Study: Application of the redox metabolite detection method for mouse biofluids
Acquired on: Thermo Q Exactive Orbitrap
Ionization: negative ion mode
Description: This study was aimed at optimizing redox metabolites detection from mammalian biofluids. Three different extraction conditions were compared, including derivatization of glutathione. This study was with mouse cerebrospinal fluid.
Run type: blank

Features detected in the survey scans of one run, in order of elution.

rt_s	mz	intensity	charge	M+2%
33	272.141	2.8e4	-	-
33	330.186	3.6e5	1	-
33	283.277	3.6e5	1	-
33	325.199	2.8e5	1	-
33	397.216	2.3e5	1	-
33	80.966	2.3e5	-	-
33	265.159	2.2e5	-	-
33	328.170	2.1e5	1	-
33	220.157	2.0e5	-	-
33	223.038	1.7e5	-	-
33	339.215	1.6e5	1	-
33	371.083	1.6e5	-	-
33	118.043	1.5e5	-	-
33	316.154	1.3e5	-	-
33	386.200	1.3e5	-	-
33	109.079	1.2e5	-	-
33	272.895	1.2e5	-	-
33	304.180	1.2e5	-	-
33	331.282	9.7e4	-	-
33	251.176	9.4e4	-	-
33	166.048	8.9e4	-	-
33	316.904	8.9e4	-	-
33	276.136	7.7e4	-	-
33	223.144	7.5e4	-	-
33	344.166	7.5e4	-	-
33	396.044	7.0e4	-	-
33	309.159	6.6e4	-	-
33	244.130	6.5e4	-	-
33	221.139	6.2e4	-	-
33	123.950	5.9e4	-	-
33	298.060	5.8e4	-	-
33	310.143	5.8e4	-	-
33	259.118	5.8e4	-	-
33	240.135	5.7e4	-	-
33	224.093	5.7e4	-	-
33	222.087	5.5e4	-	-
33	122.074	5.4e4	-	-
33	224.103	5.2e4	-	-
33	284.163	4.9e4	-	-
33	252.147	4.3e4	-	-
